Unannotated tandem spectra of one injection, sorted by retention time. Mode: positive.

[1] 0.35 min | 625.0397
moz=623.032 | I=199 / moz=622.029 | I=999 / moz=558.015 | I=43 / moz=540.007 | I=122 / moz=477.991 | I=44

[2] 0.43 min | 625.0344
moz=623.032 | I=191 / moz=622.029 | I=999 / moz=558.016 | I=37 / moz=540.007 | I=125 / moz=477.991 | I=45

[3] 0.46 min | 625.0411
moz=623.032 | I=191 / moz=622.029 | I=999 / moz=558.017 | I=40 / moz=540.006 | I=122 / moz=477.991 | I=45

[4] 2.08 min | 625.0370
moz=623.032 | I=187 / moz=622.029 | I=999 / moz=558.018 | I=33 / moz=540.007 | I=120 / moz=477.991 | I=44

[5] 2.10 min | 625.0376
moz=623.032 | I=198 / moz=622.029 | I=999 / moz=558.018 | I=42 / moz=540.007 | I=125 / moz=477.991 | I=49

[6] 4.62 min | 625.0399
moz=623.032 | I=190 / moz=622.029 | I=999 / moz=558.018 | I=37 / moz=540.007 | I=118 / moz=477.990 | I=47

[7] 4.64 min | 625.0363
moz=623.032 | I=194 / moz=622.029 | I=999 / moz=558.019 | I=39 / moz=540.007 | I=124 / moz=477.990 | I=44 / moz=475.996 | I=32

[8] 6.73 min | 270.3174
moz=270.318 | I=999 / moz=187.228 | I=42 / moz=186.224 | I=319 / moz=185.214 | I=11 / moz=184.208 | I=44 / moz=123.081 | I=16 / moz=102.130 | I=25

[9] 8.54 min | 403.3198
moz=403.319 | I=999 / moz=401.303 | I=85 / moz=197.078 | I=58 / moz=165.091 | I=48 / moz=137.134 | I=43 / moz=137.058 | I=74 / moz=135.083 | I=38 / moz=123.082 | I=90 / moz=123.041 | I=139 / moz=121.109 | I=39 / moz=96.061 | I=44

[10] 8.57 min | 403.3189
moz=403.319 | I=999 / moz=401.184 | I=54 / moz=237.112 | I=54 / moz=233.081 | I=49 / moz=211.095 | I=51 / moz=183.067 | I=54 / moz=179.109 | I=63 / moz=163.078 | I=49 / moz=151.075 | I=61 / moz=137.061 | I=61 / moz=135.118 | I=131 / moz=123.081 | I=92 / moz=123.044 | I=176 / moz=121.065 | I=58 / moz=105.072 | I=52 / moz=101.064 | I=61

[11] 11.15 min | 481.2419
moz=479.279 | I=999 / moz=351.178 | I=113 / moz=295.154 | I=117 / moz=277.142 | I=164 / moz=251.127 | I=148 / moz=237.112 | I=320 / moz=235.132 | I=113 / moz=225.127 | I=251 / moz=224.119 | I=278 / moz=223.096 | I=154 / moz=209.081 | I=135 / moz=195.102 | I=170 / moz=181.088 | I=168 / moz=179.070 | I=140 / moz=165.055 | I=133 / moz=137.060 | I=125 / moz=124.089 | I=153 / moz=123.084 | I=157 / moz=123.044 | I=243 / moz=121.065 | I=121 / moz=109.066 | I=129 / moz=91.056 | I=134

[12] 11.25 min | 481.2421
moz=481.244 | I=151 / moz=479.279 | I=999 / moz=351.179 | I=174 / moz=293.136 | I=160 / moz=251.124 | I=152 / moz=237.110 | I=353 / moz=235.132 | I=184 / moz=225.127 | I=236 / moz=224.120 | I=400 / moz=209.078 | I=168 / moz=197.079 | I=157 / moz=195.101 | I=138 / moz=193.083 | I=184 / moz=181.086 | I=237 / moz=179.071 | I=184 / moz=139.076 | I=138 / moz=137.099 | I=180 / moz=123.082 | I=291 / moz=123.044 | I=328 / moz=121.065 | I=222 / moz=109.103 | I=154 / moz=91.056 | I=132

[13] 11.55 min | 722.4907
moz=686.440 | I=73 / moz=685.435 | I=317 / moz=665.465 | I=49 / moz=664.457 | I=277 / moz=663.453 | I=617 / moz=609.396 | I=78 / moz=608.394 | I=337 / moz=607.392 | I=873 / moz=553.336 | I=53 / moz=552.333 | I=355 / moz=551.330 | I=999 / moz=497.275 | I=40 / moz=496.270 | I=310 / moz=495.267 | I=804 / moz=440.206 | I=34 / moz=439.205 | I=174 / moz=123.043 | I=44

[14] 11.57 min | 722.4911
moz=686.438 | I=82 / moz=685.436 | I=319 / moz=665.458 | I=63 / moz=664.458 | I=240 / moz=663.452 | I=476 / moz=609.393 | I=52 / moz=608.396 | I=332 / moz=607.391 | I=897 / moz=553.337 | I=66 / moz=552.332 | I=310 / moz=551.329 | I=999 / moz=497.271 | I=44 / moz=496.271 | I=295 / moz=495.267 | I=861 / moz=440.208 | I=42 / moz=439.207 | I=160 / moz=381.190 | I=37 / moz=295.156 | I=41 / moz=237.113 | I=44 / moz=209.080 | I=47 / moz=197.081 | I=41 / moz=123.043 | I=44

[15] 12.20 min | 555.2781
moz=555.279 | I=247 / moz=553.299 | I=291 / moz=311.153 | I=267 / moz=309.169 | I=236 / moz=307.157 | I=207 / moz=295.150 | I=347 / moz=295.119 | I=507 / moz=267.122 | I=220 / moz=255.121 | I=220 / moz=253.108 | I=244 / moz=251.126 | I=369 / moz=237.114 | I=692 / moz=223.095 | I=343 / moz=209.080 | I=422 / moz=197.079 | I=267 / moz=195.100 | I=417 / moz=193.087 | I=435 / moz=181.086 | I=244 / moz=179.072 | I=253 / moz=137.059 | I=430 / moz=123.043 | I=999 / moz=121.064 | I=290

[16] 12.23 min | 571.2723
moz=329.160 | I=509 / moz=323.147 | I=343 / moz=311.150 | I=403 / moz=295.152 | I=545 / moz=295.117 | I=301 / moz=269.137 | I=268 / moz=267.122 | I=384 / moz=255.119 | I=263 / moz=253.105 | I=260 / moz=251.124 | I=273 / moz=251.092 | I=323 / moz=237.111 | I=856 / moz=235.131 | I=301 / moz=223.096 | I=537 / moz=209.081 | I=713 / moz=197.081 | I=755 / moz=195.101 | I=495 / moz=193.085 | I=347 / moz=181.086 | I=589 / moz=137.059 | I=359 / moz=123.082 | I=265 / moz=123.043 | I=999

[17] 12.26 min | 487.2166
moz=485.249 | I=140 / moz=297.131 | I=190 / moz=283.113 | I=241 / moz=281.142 | I=145 / moz=271.116 | I=128 / moz=267.121 | I=328 / moz=265.107 | I=199 / moz=255.121 | I=252 / moz=253.143 | I=135 / moz=238.115 | I=135 / moz=237.113 | I=348 / moz=223.098 | I=391 / moz=221.119 | I=235 / moz=209.080 | I=999 / moz=197.079 | I=523 / moz=195.102 | I=205 / moz=193.084 | I=230 / moz=181.083 | I=208 / moz=179.106 | I=171 / moz=137.059 | I=331 / moz=123.044 | I=805 / moz=121.063 | I=169

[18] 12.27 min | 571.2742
moz=329.157 | I=300 / moz=325.165 | I=202 / moz=323.149 | I=188 / moz=311.148 | I=295 / moz=309.131 | I=249 / moz=295.152 | I=204 / moz=295.119 | I=205 / moz=267.121 | I=291 / moz=253.106 | I=208 / moz=251.127 | I=222 / moz=237.111 | I=511 / moz=223.094 | I=235 / moz=221.117 | I=198 / moz=211.095 | I=255 / moz=209.080 | I=327 / moz=197.080 | I=381 / moz=195.102 | I=324 / moz=193.085 | I=405 / moz=181.086 | I=536 / moz=179.071 | I=254 / moz=137.059 | I=332 / moz=123.043 | I=999

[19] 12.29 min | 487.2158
moz=357.152 | I=276 / moz=297.138 | I=148 / moz=283.116 | I=198 / moz=267.120 | I=221 / moz=255.124 | I=185 / moz=253.106 | I=160 / moz=251.091 | I=192 / moz=249.111 | I=144 / moz=237.111 | I=385 / moz=223.096 | I=441 / moz=221.116 | I=147 / moz=209.081 | I=999 / moz=197.080 | I=670 / moz=195.100 | I=143 / moz=193.085 | I=245 / moz=183.064 | I=164 / moz=181.085 | I=463 / moz=179.070 | I=153 / moz=165.055 | I=145 / moz=137.059 | I=440 / moz=123.082 | I=208 / moz=123.043 | I=546

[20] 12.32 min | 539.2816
moz=537.255 | I=244 / moz=311.149 | I=225 / moz=309.168 | I=186 / moz=295.154 | I=455 / moz=295.119 | I=360 / moz=293.138 | I=176 / moz=282.281 | I=476 / moz=279.122 | I=257 / moz=251.128 | I=271 / moz=237.111 | I=359 / moz=235.131 | I=216 / moz=223.096 | I=277 / moz=221.118 | I=187 / moz=209.081 | I=470 / moz=197.081 | I=278 / moz=195.101 | I=231 / moz=193.085 | I=196 / moz=181.086 | I=412 / moz=179.107 | I=176 / moz=179.068 | I=300 / moz=163.075 | I=328 / moz=123.043 | I=999

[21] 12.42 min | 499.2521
moz=497.277 | I=224 / moz=367.175 | I=219 / moz=309.174 | I=236 / moz=295.152 | I=288 / moz=267.121 | I=278 / moz=255.122 | I=252 / moz=253.106 | I=239 / moz=251.127 | I=292 / moz=237.112 | I=740 / moz=235.132 | I=385 / moz=223.093 | I=287 / moz=221.118 | I=212 / moz=209.082 | I=270 / moz=197.080 | I=448 / moz=195.103 | I=387 / moz=193.087 | I=264 / moz=181.085 | I=509 / moz=179.069 | I=215 / moz=165.055 | I=234 / moz=163.076 | I=217 / moz=137.059 | I=446 / moz=123.043 | I=999

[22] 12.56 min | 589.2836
moz=587.548 | I=511 / moz=587.499 | I=273 / moz=329.158 | I=801 / moz=311.150 | I=240 / moz=295.154 | I=234 / moz=283.113 | I=363 / moz=271.117 | I=455 / moz=255.122 | I=384 / moz=253.105 | I=270 / moz=251.127 | I=344 / moz=237.109 | I=406 / moz=235.133 | I=278 / moz=223.099 | I=252 / moz=211.095 | I=400 / moz=209.080 | I=577 / moz=197.080 | I=713 / moz=195.102 | I=516 / moz=193.084 | I=414 / moz=181.084 | I=480 / moz=165.054 | I=230 / moz=137.059 | I=660 / moz=123.043 | I=999

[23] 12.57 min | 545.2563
moz=545.255 | I=258 / moz=543.432 | I=253 / moz=295.153 | I=194 / moz=295.117 | I=196 / moz=285.133 | I=191 / moz=283.118 | I=257 / moz=271.116 | I=255 / moz=267.124 | I=350 / moz=251.127 | I=214 / moz=239.088 | I=218 / moz=237.111 | I=223 / moz=223.095 | I=292 / moz=211.097 | I=282 / moz=209.080 | I=782 / moz=197.081 | I=529 / moz=195.103 | I=235 / moz=193.084 | I=296 / moz=181.085 | I=333 / moz=179.071 | I=255 / moz=165.054 | I=242 / moz=137.059 | I=538 / moz=123.044 | I=999

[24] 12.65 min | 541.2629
moz=539.286 | I=296 / moz=311.152 | I=308 / moz=295.154 | I=528 / moz=295.115 | I=568 / moz=283.117 | I=379 / moz=279.122 | I=440 / moz=267.123 | I=328 / moz=253.106 | I=276 / moz=251.128 | I=417 / moz=237.111 | I=637 / moz=235.132 | I=350 / moz=223.097 | I=579 / moz=221.117 | I=276 / moz=209.081 | I=617 / moz=197.080 | I=435 / moz=195.101 | I=510 / moz=193.086 | I=398 / moz=181.086 | I=513 / moz=179.070 | I=311 / moz=163.075 | I=335 / moz=137.059 | I=404 / moz=123.043 | I=999

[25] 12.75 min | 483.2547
moz=481.248 | I=326 / moz=295.154 | I=427 / moz=283.118 | I=251 / moz=267.120 | I=356 / moz=253.106 | I=448 / moz=251.128 | I=321 / moz=251.090 | I=233 / moz=238.115 | I=239 / moz=237.112 | I=872 / moz=235.132 | I=369 / moz=223.095 | I=529 / moz=209.080 | I=765 / moz=197.079 | I=399 / moz=195.101 | I=389 / moz=193.087 | I=594 / moz=181.084 | I=504 / moz=179.071 | I=395 / moz=177.091 | I=291 / moz=163.074 | I=351 / moz=137.059 | I=420 / moz=123.043 | I=999 / moz=121.064 | I=232

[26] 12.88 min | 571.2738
moz=329.158 | I=342 / moz=325.164 | I=217 / moz=323.146 | I=220 / moz=311.148 | I=314 / moz=295.154 | I=296 / moz=267.123 | I=408 / moz=255.121 | I=388 / moz=253.105 | I=267 / moz=251.127 | I=222 / moz=237.111 | I=581 / moz=235.133 | I=214 / moz=223.099 | I=207 / moz=211.096 | I=264 / moz=209.080 | I=578 / moz=197.081 | I=572 / moz=195.101 | I=451 / moz=193.086 | I=335 / moz=181.087 | I=511 / moz=179.070 | I=216 / moz=177.088 | I=191 / moz=137.059 | I=431 / moz=123.043 | I=999

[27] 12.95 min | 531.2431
moz=529.456 | I=381 / moz=529.366 | I=176 / moz=529.259 | I=247 / moz=311.147 | I=159 / moz=283.117 | I=244 / moz=271.116 | I=357 / moz=269.137 | I=204 / moz=267.123 | I=337 / moz=255.122 | I=325 / moz=251.128 | I=160 / moz=251.095 | I=167 / moz=237.112 | I=392 / moz=223.097 | I=245 / moz=211.097 | I=304 / moz=209.079 | I=493 / moz=197.080 | I=657 / moz=195.101 | I=271 / moz=193.084 | I=311 / moz=181.087 | I=355 / moz=179.071 | I=364 / moz=137.059 | I=441 / moz=123.043 | I=999

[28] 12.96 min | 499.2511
moz=499.250 | I=251 / moz=497.269 | I=298 / moz=311.147 | I=249 / moz=295.152 | I=437 / moz=267.123 | I=352 / moz=255.122 | I=233 / moz=253.110 | I=279 / moz=251.128 | I=389 / moz=237.110 | I=713 / moz=235.132 | I=311 / moz=223.097 | I=393 / moz=209.081 | I=509 / moz=197.080 | I=558 / moz=195.101 | I=448 / moz=193.085 | I=231 / moz=181.085 | I=606 / moz=179.107 | I=297 / moz=179.069 | I=500 / moz=163.075 | I=250 / moz=137.059 | I=640 / moz=123.043 | I=999 / moz=121.063 | I=279

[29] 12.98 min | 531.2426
moz=529.427 | I=461 / moz=329.159 | I=242 / moz=311.146 | I=219 / moz=283.115 | I=280 / moz=279.122 | I=225 / moz=271.118 | I=284 / moz=267.123 | I=258 / moz=255.124 | I=244 / moz=253.106 | I=221 / moz=251.128 | I=372 / moz=237.113 | I=375 / moz=223.099 | I=234 / moz=211.095 | I=433 / moz=209.082 | I=528 / moz=197.080 | I=740 / moz=195.102 | I=406 / moz=193.086 | I=367 / moz=181.086 | I=491 / moz=179.070 | I=385 / moz=137.059 | I=472 / moz=123.044 | I=999 / moz=121.064 | I=241

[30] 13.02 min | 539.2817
moz=539.278 | I=394 / moz=537.261 | I=324 / moz=295.155 | I=383 / moz=295.118 | I=333 / moz=293.139 | I=392 / moz=282.283 | I=317 / moz=279.123 | I=263 / moz=267.122 | I=351 / moz=253.106 | I=302 / moz=251.127 | I=299 / moz=249.112 | I=236 / moz=237.111 | I=715 / moz=235.131 | I=276 / moz=223.095 | I=229 / moz=209.080 | I=490 / moz=197.081 | I=366 / moz=195.100 | I=312 / moz=193.086 | I=322 / moz=181.086 | I=475 / moz=179.071 | I=236 / moz=137.058 | I=233 / moz=123.044 | I=999

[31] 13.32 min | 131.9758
moz=92.901 | I=365 / moz=91.905 | I=54 / moz=90.905 | I=999 / moz=88.909 | I=56 / moz=84.963 | I=55 / moz=72.939 | I=363

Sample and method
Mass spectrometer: maXis
This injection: blank injection
This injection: method: C18 reverse phase UHPLC, ESI positive, Bruker maXis impact HD
Project: GFOP - Food - Beverage - Data set 1
Tags: GFOP, Food, Beverage, FoodOmics, untargeted metabolomics
Accession: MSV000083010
